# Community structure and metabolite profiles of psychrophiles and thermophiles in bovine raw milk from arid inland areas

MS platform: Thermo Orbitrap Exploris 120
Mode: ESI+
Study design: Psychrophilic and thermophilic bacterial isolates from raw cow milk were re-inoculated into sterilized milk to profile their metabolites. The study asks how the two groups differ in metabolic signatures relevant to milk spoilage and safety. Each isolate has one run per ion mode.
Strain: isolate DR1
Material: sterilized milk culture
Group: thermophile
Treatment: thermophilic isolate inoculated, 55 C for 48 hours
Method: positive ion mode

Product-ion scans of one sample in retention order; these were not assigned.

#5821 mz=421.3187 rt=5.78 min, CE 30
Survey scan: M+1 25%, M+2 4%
[376.2602, 100];[377.2635, 18]

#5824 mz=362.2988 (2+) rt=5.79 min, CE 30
[81.0701, 18];[102.0796, 14];[102.0916, 100];[123.1173, 53];[173.2496, 14];
[283.2648, 36];[302.1980, 22];[340.3231, 64];[341.3231, 18];[540.4199, 20]

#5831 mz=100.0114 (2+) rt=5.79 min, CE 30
[59.0606, 100];[60.0445, 11];[83.0858, 5]

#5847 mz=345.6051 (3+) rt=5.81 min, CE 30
[123.1174, 92];[193.1391, 51];[202.1082, 82];[284.1865, 16];[302.1962, 44];
[311.2955, 48];[324.2173, 17];[326.2710, 26];[368.3537, 100];[369.3565, 25]

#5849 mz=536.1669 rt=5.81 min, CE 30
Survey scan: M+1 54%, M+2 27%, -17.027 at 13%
[73.0471, 15];[149.0457, 21];[167.0558, 29];[239.0943, 9];[281.0517, 33];
[299.0625, 100];[300.0627, 19];[344.9788, 22];[359.0271, 11];[415.0376, 12]

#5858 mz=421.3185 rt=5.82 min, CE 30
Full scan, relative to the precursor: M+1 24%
[376.2585, 11];[377.2636, 100];[378.2665, 34]

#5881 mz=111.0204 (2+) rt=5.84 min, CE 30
[79.4980, 32];[87.0042, 28];[88.0044, 38];[88.5033, 100];[91.0060, 30];
[98.5122, 16];[99.5124, 41];[100.0113, 68];[100.5100, 13];[111.0205, 22]

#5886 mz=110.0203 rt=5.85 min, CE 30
[42.0340, 20];[77.9989, 15];[87.0042, 36];[88.0044, 18];[91.0060, 5];
[97.0096, 4];[98.0139, 4];[99.0138, 3];[100.0113, 8];[110.0202, 100]

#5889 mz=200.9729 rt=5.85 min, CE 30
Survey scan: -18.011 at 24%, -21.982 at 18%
[45.7910, 100];[50.3667, 91];[57.6854, 84];[57.8196, 75];[60.2207, 76];
[66.3891, 72];[82.4740, 80];[177.5132, 79];[198.1226, 92]

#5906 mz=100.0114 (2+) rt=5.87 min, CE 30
[55.0545, 4];[59.0605, 100];[60.0446, 13];[83.0856, 4]

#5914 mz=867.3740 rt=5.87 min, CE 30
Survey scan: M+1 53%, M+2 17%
[160.9922, 16];[184.0741, 100];[312.9660, 13];[437.1967, 39];[453.1696, 61]

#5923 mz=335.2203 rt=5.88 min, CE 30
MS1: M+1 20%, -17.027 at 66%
[50.0266, 23];[50.7508, 20];[83.4962, 19];[95.0860, 24];[119.6779, 18];
[124.3446, 24];[291.4793, 21];[335.2168, 100]

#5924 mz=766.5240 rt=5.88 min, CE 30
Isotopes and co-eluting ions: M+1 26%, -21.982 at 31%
[137.4447, 5];[184.0738, 6];[217.3188, 5];[437.1945, 100];[438.1994, 16]

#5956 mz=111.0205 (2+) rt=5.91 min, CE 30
[79.4981, 31];[87.0043, 28];[88.0045, 39];[88.5034, 100];[91.0061, 30];
[98.5123, 16];[99.5125, 42];[100.0114, 72];[100.5102, 11];[111.0205, 22]

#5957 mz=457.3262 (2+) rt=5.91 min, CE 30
[117.0918, 24];[131.1253, 20];[133.0863, 100];[149.2652, 22];[177.1123, 24];
[222.3229, 19]

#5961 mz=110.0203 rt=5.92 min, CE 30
[42.0340, 20];[77.9989, 15];[87.0042, 36];[88.0044, 19];[89.0084, 3];
[91.0060, 5];[97.0097, 5];[98.0140, 4];[100.0114, 8];[110.0203, 100]

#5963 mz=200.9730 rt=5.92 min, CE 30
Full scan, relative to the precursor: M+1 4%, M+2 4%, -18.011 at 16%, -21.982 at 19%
[48.3005, 88];[57.0699, 86];[70.5353, 85];[85.7034, 100];[128.3388, 97];
[144.1884, 95]

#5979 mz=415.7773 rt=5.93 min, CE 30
[89.0599, 4];[119.0858, 100];[120.0893, 9]

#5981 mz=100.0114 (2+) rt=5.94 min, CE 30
[59.0606, 100];[60.0446, 13];[83.0858, 3]

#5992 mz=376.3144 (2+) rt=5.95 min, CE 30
[85.0647, 28];[123.1171, 44];[184.1344, 23];[202.1084, 53];[311.2957, 79];
[326.2698, 50];[326.7704, 28];[368.3539, 100];[369.3578, 25];[611.4999, 25]

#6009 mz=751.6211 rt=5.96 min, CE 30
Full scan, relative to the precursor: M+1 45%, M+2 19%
[123.1175, 6];[184.1698, 19];[202.1082, 11];[302.1967, 11];[311.2961, 12];
[368.3535, 100];[369.3575, 14];[394.3707, 5];[651.5318, 11];[751.6263, 12]

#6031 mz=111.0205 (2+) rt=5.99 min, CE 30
[79.4981, 32];[87.0042, 25];[88.0045, 42];[88.5034, 100];[89.5069, 11];
[91.0061, 34];[98.5123, 17];[99.5125, 45];[100.0114, 77];[111.0205, 25]

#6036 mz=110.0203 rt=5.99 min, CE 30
[42.0340, 21];[77.9989, 15];[87.0042, 36];[88.0044, 20];[89.0085, 4];
[91.0060, 5];[97.0097, 5];[98.0139, 5];[100.0113, 8];[110.0203, 100]

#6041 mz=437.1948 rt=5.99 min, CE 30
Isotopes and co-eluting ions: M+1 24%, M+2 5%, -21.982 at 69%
[303.1215, 6];[437.1945, 100]

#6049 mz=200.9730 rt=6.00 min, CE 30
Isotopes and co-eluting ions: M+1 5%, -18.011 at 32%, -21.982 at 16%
[80.0284, 87];[80.1082, 100];[89.8628, 89];[105.1320, 90]

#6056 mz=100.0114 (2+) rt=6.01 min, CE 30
[59.0606, 100];[60.0446, 8];[83.0857, 3]

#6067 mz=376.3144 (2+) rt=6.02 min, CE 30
[81.0702, 14];[102.0916, 100];[123.1171, 57];[302.1975, 43];[311.2954, 47];
[368.3537, 79];[369.3565, 19];[424.3067, 7];[441.3349, 7];[568.4594, 19]

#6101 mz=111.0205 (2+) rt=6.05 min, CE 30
[79.4980, 28];[87.0042, 27];[88.0044, 37];[88.5033, 100];[91.0060, 33];
[98.5122, 19];[99.5125, 44];[100.0114, 74];[100.5101, 12];[111.0205, 27]

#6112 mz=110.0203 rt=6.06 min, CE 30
[42.0340, 35];[77.9989, 43];[78.9990, 5];[87.0042, 100];[88.0044, 52];
[89.0085, 5];[97.0098, 13];[98.0142, 7];[100.0113, 12];[110.0203, 35]

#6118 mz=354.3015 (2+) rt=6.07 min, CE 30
[81.0704, 19];[103.0754, 57];[123.1171, 49];[140.1441, 21];[258.1699, 100];
[308.9018, 24];[311.2950, 65];[312.2990, 18];[368.3525, 84];[397.3085, 20]

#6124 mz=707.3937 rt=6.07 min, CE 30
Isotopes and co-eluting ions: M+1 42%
[184.0739, 4];[337.1800, 5];[368.3533, 4];[393.2031, 2];[439.2080, 7];
[459.7069, 2];[495.2672, 47];[551.3314, 30];[607.3918, 10];[707.3937, 100]

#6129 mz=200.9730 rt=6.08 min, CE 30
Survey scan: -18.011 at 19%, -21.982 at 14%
[49.7921, 94];[54.8508, 97];[55.4143, 100];[68.3097, 96];[74.0970, 99];
[92.6004, 82];[98.9666, 92];[112.4633, 100];[142.2534, 94];[186.2681, 86]

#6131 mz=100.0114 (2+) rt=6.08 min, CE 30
[59.0606, 100];[60.0446, 12];[83.0859, 3]

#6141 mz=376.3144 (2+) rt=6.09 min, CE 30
[81.0701, 16];[102.0916, 100];[123.1172, 50];[302.1972, 44];[311.2954, 44];
[312.2992, 10];[368.3534, 82];[369.3562, 20];[376.3165, 8];[568.4594, 18]

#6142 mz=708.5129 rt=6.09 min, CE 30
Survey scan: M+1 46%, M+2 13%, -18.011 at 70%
[439.2054, 16];[495.2672, 100];[496.2703, 17];[551.3296, 57];[552.3350, 12];
[607.3922, 15];[608.3928, 3]

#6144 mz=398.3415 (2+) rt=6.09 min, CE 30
[86.0969, 9];[95.0859, 6];[97.1012, 4];[125.0005, 4];[135.1175, 6];
[147.1174, 5];[184.0739, 100];[185.0773, 5];[264.2693, 59];[265.2730, 7]

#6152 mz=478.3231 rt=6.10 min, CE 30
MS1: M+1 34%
[53.1483, 4];[53.2597, 1];[337.2758, 1];[478.3232, 100]

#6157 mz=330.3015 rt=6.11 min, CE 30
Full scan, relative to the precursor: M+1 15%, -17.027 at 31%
[57.0699, 47];[60.0447, 23];[71.0859, 34];[74.0602, 83];[85.1013, 24];
[88.0760, 18];[95.0850, 11];[120.0658, 100];[284.2964, 29];[312.3271, 25]

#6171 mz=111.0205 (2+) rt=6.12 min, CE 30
[79.4981, 27];[87.0042, 32];[88.0045, 42];[88.5034, 100];[89.5069, 17];
[91.0061, 38];[98.5122, 23];[99.5125, 55];[100.0114, 84];[111.0205, 34]

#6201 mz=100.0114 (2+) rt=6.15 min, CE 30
[59.0606, 100];[60.0446, 12];[83.0856, 4]

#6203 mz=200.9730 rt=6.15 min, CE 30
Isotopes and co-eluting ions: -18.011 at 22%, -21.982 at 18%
[51.0503, 82];[87.1173, 100];[104.9372, 93];[147.0186, 86]

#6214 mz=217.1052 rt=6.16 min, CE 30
[57.7995, 4];[80.9486, 7];[87.1459, 6];[154.4946, 5];[158.5092, 5];
[182.4428, 5];[217.1053, 100]

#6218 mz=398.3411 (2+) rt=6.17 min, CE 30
[86.0967, 11];[95.0861, 7];[109.1019, 6];[123.1171, 5];[147.1180, 8];
[161.1324, 6];[184.0739, 100];[185.0768, 6];[264.2694, 57];[265.2737, 9]

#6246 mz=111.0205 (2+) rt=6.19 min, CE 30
[79.4980, 24];[87.0043, 47];[88.0045, 43];[88.5034, 100];[89.5070, 23];
[91.0061, 34];[98.5123, 32];[99.5125, 57];[100.0114, 84];[111.0206, 41]

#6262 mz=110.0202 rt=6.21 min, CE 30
[42.0340, 30];[77.9989, 37];[87.0042, 100];[88.0045, 27];[89.0085, 4];
[97.0098, 8];[98.0138, 10];[99.0138, 5];[100.0113, 8];[110.0203, 37]

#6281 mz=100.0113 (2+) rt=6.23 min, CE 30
[59.0606, 100];[60.0446, 11];[83.0857, 4]

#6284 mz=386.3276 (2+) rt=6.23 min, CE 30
[109.0659, 3];[116.0720, 4];[184.0735, 40];[192.4429, 4];[264.2690, 25];
[265.2727, 5];[314.3078, 5];[340.3214, 43];[341.3214, 6];[386.3275, 100]

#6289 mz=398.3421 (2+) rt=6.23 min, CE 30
[86.0969, 10];[95.0861, 8];[109.1018, 8];[123.1174, 7];[135.1173, 9];
[147.1174, 9];[161.1340, 7];[184.0739, 100];[264.2695, 65];[265.2731, 7]

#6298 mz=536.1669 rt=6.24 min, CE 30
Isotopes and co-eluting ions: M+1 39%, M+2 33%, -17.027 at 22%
[73.0470, 16];[91.0573, 10];[149.0453, 28];[167.0562, 20];[281.0517, 26];
[299.0625, 100];[300.0627, 19];[344.9778, 25];[359.0284, 14];[415.0385, 16]

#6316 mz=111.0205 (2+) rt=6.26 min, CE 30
[77.9989, 34];[87.0042, 82];[88.0045, 50];[88.5033, 100];[89.5069, 59];
[91.0061, 52];[98.5123, 66];[99.5125, 74];[100.0114, 96];[111.0205, 78]

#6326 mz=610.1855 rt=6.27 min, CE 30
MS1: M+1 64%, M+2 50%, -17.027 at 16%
[73.0470, 21];[91.0576, 36];[114.0737, 42];[221.0851, 25];[239.0957, 46];
[285.0107, 72];[299.0629, 48];[355.0711, 100];[356.0717, 21];[418.9969, 26]

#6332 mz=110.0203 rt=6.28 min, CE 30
[42.0340, 30];[77.9989, 35];[86.0065, 4];[87.0042, 100];[88.0044, 21];
[97.0098, 6];[98.0139, 10];[99.0137, 4];[100.0114, 6];[110.0203, 37]

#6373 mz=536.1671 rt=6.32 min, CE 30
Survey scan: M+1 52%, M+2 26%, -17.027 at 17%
[73.0472, 14];[91.0577, 12];[149.0456, 27];[167.0560, 34];[281.0524, 24];
[299.0630, 100];[300.0638, 19];[344.9780, 29];[359.0308, 14];[415.0380, 16]

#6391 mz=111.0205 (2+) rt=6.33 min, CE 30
[77.9989, 42];[87.0043, 99];[88.0045, 36];[88.5034, 72];[89.5069, 96];
[91.0060, 47];[98.5123, 91];[99.5125, 68];[100.0114, 75];[111.0206, 100]

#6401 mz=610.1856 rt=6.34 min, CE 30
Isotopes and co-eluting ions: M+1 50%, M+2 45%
[73.0471, 35];[91.0576, 35];[114.0737, 28];[167.0560, 19];[221.0851, 26];
[239.0958, 43];[285.0107, 72];[299.0629, 40];[355.0713, 100];[418.9971, 22]

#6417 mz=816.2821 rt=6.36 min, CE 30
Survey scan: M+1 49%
[91.0545, 43];[184.0739, 57];[185.0772, 5];[291.0661, 17];[308.0695, 4];
[309.0768, 100];[310.0799, 10];[321.0771, 12];[399.1240, 12]

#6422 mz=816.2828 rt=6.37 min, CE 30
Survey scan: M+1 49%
[91.0545, 49];[92.0578, 5];[184.0739, 28];[291.0662, 20];[292.0701, 5];
[309.0768, 100];[310.0802, 31];[321.0770, 11];[399.1241, 10];[400.1266, 5]

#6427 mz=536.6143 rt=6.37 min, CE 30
[73.0471, 4];[149.0452, 7];[167.0559, 8];[281.0520, 6];[282.2805, 5];
[299.0626, 29];[300.0636, 7];[344.9776, 7];[415.0361, 5];[536.6140, 100]

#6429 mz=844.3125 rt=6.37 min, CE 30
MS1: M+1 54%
[91.0546, 18];[184.0735, 100];[185.0769, 17];[262.2562, 13];[283.1664, 14];
[309.0772, 38];[617.5145, 24];[618.5133, 16]

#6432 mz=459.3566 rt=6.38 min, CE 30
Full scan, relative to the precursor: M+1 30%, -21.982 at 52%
[51.0408, 5];[61.0355, 1];[89.0600, 1];[185.0116, 1];[217.8283, 1];
[327.3192, 1];[351.1317, 1];[381.7433, 1];[432.0457, 1];[459.3570, 100]
